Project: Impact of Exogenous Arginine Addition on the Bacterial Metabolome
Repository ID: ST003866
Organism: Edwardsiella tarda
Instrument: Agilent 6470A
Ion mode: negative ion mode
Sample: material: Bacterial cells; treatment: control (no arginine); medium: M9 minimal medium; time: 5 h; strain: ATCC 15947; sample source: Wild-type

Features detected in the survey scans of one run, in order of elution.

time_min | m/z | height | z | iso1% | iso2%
6.50 | 516.9918 | 9.1e5 | - | - | -
6.50 | 595.0197 | 8.8e5 | - | - | -
6.50 | 482.9881 | 8.7e5 | - | - | -
6.50 | 211.9173 | 7.6e5 | - | - | -
6.51 | 521.0047 | 1.5e6 | - | - | -
6.51 | 424.9858 | 1.4e6 | - | - | -
6.51 | 371.9005 | 9.2e5 | - | - | -
6.51 | 320.9782 | 8.6e5 | - | - | -
6.51 | 193.9511 | 7.9e5 | - | - | -
6.51 | 667.2457 | 7.1e5 | - | - | -
6.52 | 579.0286 | 1.5e6 | - | - | -
6.52 | 493.0303 | 1.2e6 | - | - | -
6.52 | 575.0140 | 1.0e6 | - | - | -
6.52 | 541.0103 | 8.3e5 | - | - | -
6.53 | 251.1260 | 3.3e6 | - | - | -
6.53 | 512.9979 | 1.2e6 | - | - | -
6.53 | 524.9982 | 8.8e5 | - | - | -
6.53 | 319.1133 | 8.3e5 | - | - | -
6.53 | 486.9824 | 7.3e5 | - | - | -
6.54 | 392.9795 | 1.3e6 | - | - | -
6.55 | 552.2552 | 2.0e6 | - | - | -
6.55 | 533.0048 | 1.9e6 | - | - | -
6.55 | 569.0242 | 1.8e6 | - | - | -
6.55 | 469.0107 | 1.4e6 | - | - | -
6.55 | 480.9918 | 1.2e6 | - | - | -
6.55 | 487.0016 | 1.1e6 | - | - | -
6.55 | 611.0364 | 1.1e6 | - | - | -
6.55 | 518.9894 | 9.6e5 | - | - | -
6.55 | 334.9061 | 8.0e5 | - | - | -
6.56 | 438.2257 | 3.2e6 | - | - | -
6.56 | 177.0911 | 2.5e6 | - | - | -
6.56 | 565.0504 | 1.2e6 | - | - | -
6.56 | 463.1607 | 1.1e6 | - | - | -
6.56 | 559.0217 | 1.1e6 | - | - | -
6.56 | 496.2676 | 9.4e5 | - | - | -
6.56 | 550.9942 | 8.8e5 | - | - | -
6.56 | 495.0451 | 8.3e5 | - | - | -
6.57 | 318.9799 | 6.4e6 | - | - | -
6.57 | 362.9695 | 3.7e6 | - | - | -
6.57 | 239.0592 | 1.8e6 | - | - | -
6.57 | 223.0277 | 1.6e6 | - | - | -
6.57 | 593.0461 | 8.9e5 | - | - | -
6.57 | 165.0547 | 7.9e5 | - | - | -
6.58 | 213.1489 | 3.5e6 | - | - | -
6.58 | 298.9759 | 9.9e5 | - | - | -
6.58 | 281.1363 | 8.5e5 | - | - | -
6.58 | 563.0351 | 8.0e5 | - | - | -
6.59 | 315.1809 | 1.7e6 | - | - | -
6.59 | 236.9787 | 7.5e5 | - | - | -
6.60 | 256.1915 | 3.1e6 | - | - | -
6.60 | 223.1334 | 2.3e6 | - | - | -
6.60 | 551.0338 | 1.8e6 | - | - | -
6.60 | 490.9947 | 1.7e6 | - | - | -
6.60 | 601.0317 | 1.4e6 | - | - | -
6.60 | 267.1025 | 1.4e6 | - | - | -
6.60 | 511.0203 | 1.4e6 | - | - | -
6.60 | 531.0269 | 1.3e6 | - | - | -
6.60 | 471.0265 | 1.2e6 | - | - | -
6.60 | 134.0459 | 7.7e5 | - | - | -
6.61 | 432.9918 | 1.7e6 | - | - | -
6.61 | 453.2257 | 1.6e6 | - | - | -
6.61 | 476.9985 | 1.3e6 | - | - | -
6.61 | 537.0170 | 2.2e6 | - | - | -
6.61 | 555.0078 | 1.5e6 | - | - | -
6.61 | 583.0414 | 1.3e6 | - | - | -
6.61 | 502.9947 | 1.1e6 | - | - | -
6.61 | 577.0110 | 8.3e5 | - | - | -
6.61 | 633.0383 | 7.8e5 | - | - | -
6.61 | 525.0361 | 7.2e5 | - | - | -
6.62 | 523.2282 | 2.2e6 | - | - | -
6.62 | 452.9978 | 2.0e6 | - | - | -
6.62 | 485.0040 | 1.8e6 | - | - | -
6.62 | 517.0106 | 1.5e6 | - | - | -
6.62 | 597.0183 | 1.3e6 | - | - | -
6.62 | 215.1646 | 8.3e5 | - | - | -
6.62 | 643.0428 | 7.1e5 | - | - | -
6.63 | 523.0012 | 1.6e6 | - | - | -
6.63 | 287.2225 | 1.6e6 | - | - | -
6.63 | 409.1993 | 1.3e6 | - | - | -
6.63 | 629.0257 | 1.0e6 | - | - | -
6.63 | 112.9621 | 9.6e5 | - | - | -
6.63 | 581.0035 | 7.0e5 | - | - | -
6.64 | 587.0142 | 1.2e6 | - | - | -
6.64 | 615.0484 | 7.8e5 | - | - | -
6.65 | 140.9848 | 7.4e5 | - | - | -
6.65 | 591.0291 | 7.2e5 | - | - | -
6.66 | 396.8906 | 7.9e5 | - | - | -
6.67 | 421.2357 | 2.1e6 | - | - | -
6.67 | 377.1577 | 1.4e6 | - | - | -
6.67 | 331.1524 | 1.1e6 | - | - | -
6.67 | 164.9262 | 9.8e5 | - | - | -
6.67 | 112.9883 | 8.3e5 | - | - | -
6.67 | 581.0256 | 7.9e5 | - | - | -
6.68 | 549.0177 | 1.2e6 | - | - | -
6.68 | 369.9796 | 1.2e6 | - | - | -
6.68 | 255.0789 | 9.8e5 | - | - | -
6.68 | 394.9756 | 8.1e5 | - | - | -
6.68 | 390.9822 | 7.3e5 | - | - | -
6.68 | 506.9883 | 7.1e5 | - | - | -
6.68 | 570.9992 | 7.0e5 | - | - | -
6.69 | 253.0865 | 2.9e6 | - | - | -
6.69 | 238.9311 | 1.6e6 | - | - | -
6.69 | 456.0163 | 1.1e6 | - | - | -
6.69 | 321.0739 | 9.4e5 | - | - | -
6.69 | 175.9584 | 7.1e5 | - | - | -
6.69 | 252.9030 | 7.0e5 | - | - | -
6.70 | 561.0174 | 7.0e5 | - | - | -
6.72 | 236.1049 | 5.4e6 | - | - | -
6.72 | 187.1331 | 5.3e6 | - | - | -
6.72 | 361.1630 | 4.8e6 | 1 | 22 | -
6.72 | 239.1284 | 4.3e6 | - | - | -
6.72 | 221.1541 | 3.4e6 | - | - | -
6.72 | 195.1382 | 3.0e6 | - | - | -
6.72 | 255.1210 | 2.0e6 | - | - | -
6.72 | 220.1462 | 1.7e6 | - | - | -
6.72 | 213.0662 | 1.6e6 | - | - | -
6.72 | 307.1160 | 1.6e6 | - | - | -
6.72 | 429.1499 | 1.1e6 | - | - | -
6.72 | 470.9879 | 1.0e6 | - | - | -
6.72 | 535.0010 | 9.3e5 | - | - | -
6.73 | 447.1656 | 1.2e6 | - | - | -
6.73 | 545.0047 | 1.1e6 | - | - | -
6.73 | 311.0558 | 8.7e5 | - | - | -
6.73 | 514.9943 | 8.0e5 | - | - | -
6.73 | 661.0318 | 7.2e5 | - | - | -
6.74 | 368.1840 | 1.1e6 | - | - | -
6.76 | 431.1971 | 1.7e6 | - | - | -
6.77 | 333.1293 | 9.2e5 | - | - | -
6.77 | 484.2676 | 8.7e5 | - | - | -
6.77 | 567.0078 | 7.4e5 | - | - | -
6.78 | 265.1418 | 3.4e6 | - | - | -
6.78 | 210.0765 | 1.5e6 | - | - | -
6.78 | 495.2361 | 1.1e6 | - | - | -
6.78 | 251.1649 | 1.0e6 | - | - | -
6.78 | 200.0112 | 8.9e5 | - | - | -
6.78 | 582.9999 | 8.5e5 | - | - | -
6.78 | 450.9820 | 7.2e5 | - | - | -
6.79 | 459.2023 | 2.2e6 | - | - | -
6.79 | 619.0209 | 9.7e5 | - | - | -
6.80 | 384.1662 | 8.3e5 | - | - | -
6.81 | 615.0070 | 8.0e5 | - | - | -
6.81 | 547.0008 | 7.1e5 | - | - | -
6.82 | 301.1207 | 2.1e6 | - | - | -
6.83 | 268.9467 | 7.1e5 | - | - | -
6.84 | 227.1648 | 3.4e6 | - | - | -
6.84 | 602.2325 | 2.5e6 | 1 | 24 | -
6.84 | 468.2628 | 2.1e6 | - | - | -
6.84 | 670.2208 | 1.3e6 | - | - | -
6.84 | 395.2432 | 1.1e6 | - | - | -
6.84 | 409.1994 | 8.3e5 | - | - | -
6.85 | 270.2075 | 5.9e6 | 1 | 16 | -
6.85 | 532.2291 | 5.5e6 | 1 | 23 | -
6.85 | 390.2397 | 2.6e6 | - | - | -
6.85 | 287.2226 | 2.0e6 | - | - | -
6.85 | 600.2172 | 1.7e6 | - | - | -
6.85 | 668.2050 | 7.4e5 | - | - | -
6.85 | 338.1948 | 7.2e5 | - | - | -
6.86 | 309.0765 | 9.4e5 | - | - | -
6.87 | 497.2521 | 2.0e6 | - | - | -
6.87 | 349.1781 | 1.2e6 | - | - | -
6.88 | 368.1839 | 2.8e6 | - | - | -
6.88 | 368.9767 | 2.6e6 | - | - | -
6.88 | 412.9663 | 1.5e6 | - | - | -
6.88 | 291.1599 | 1.1e6 | - | - | -
6.89 | 102.9555 | 2.0e6 | - | - | -
6.89 | 362.1761 | 8.1e5 | - | - | -
6.90 | 287.1294 | 7.7e5 | - | - | -
6.91 | 242.1757 | 6.9e5 | - | - | -
6.92 | 258.1496 | 2.6e6 | - | - | -
6.92 | 431.1969 | 1.3e6 | - | - | -
6.92 | 412.2100 | 1.2e6 | - | - | -
6.93 | 566.1822 | 9.0e5 | - | - | -
6.94 | 249.1492 | 1.2e6 | - | - | -
6.95 | 187.1330 | 8.6e5 | - | - | -
6.95 | 546.2445 | 7.4e5 | - | - | -
6.96 | 478.2569 | 4.7e6 | 1 | 23 | -
6.96 | 508.2673 | 1.2e6 | - | - | -
6.96 | 232.9837 | 1.2e6 | - | - | -
6.96 | 423.2152 | 1.0e6 | - | - | -
6.96 | 215.1645 | 8.1e5 | - | - | -
6.97 | 353.1132 | 4.3e6 | 1 | 19 | -
6.97 | 503.2026 | 3.8e6 | 1 | 27 | -
6.97 | 267.1963 | 2.4e6 | 1 | 22 | -
6.97 | 267.1024 | 1.6e6 | - | - | -
6.97 | 421.1007 | 1.2e6 | - | - | -
6.97 | 571.1899 | 1.1e6 | - | - | -
6.98 | 443.0824 | 1.1e6 | - | - | -
7.00 | 351.1786 | 1.9e6 | - | - | -
7.00 | 339.1565 | 6.9e5 | - | - | -
7.01 | 283.1912 | 5.5e6 | 1 | 18 | -
7.01 | 283.1101 | 2.7e6 | 1 | 16 | -
7.01 | 345.0312 | 1.3e6 | - | - | -
7.01 | 183.1017 | 9.8e5 | - | - | -
7.01 | 339.2172 | 8.4e5 | - | - | -
7.02 | 451.2826 | 3.1e6 | 1 | 24 | -
7.02 | 306.9187 | 1.8e6 | - | - | -
7.04 | 310.9306 | 4.0e6 | - | - | -
7.04 | 355.2098 | 2.2e6 | - | - | -
7.04 | 374.9060 | 9.8e5 | - | - | -
7.05 | 301.1205 | 2.3e6 | - | - | -
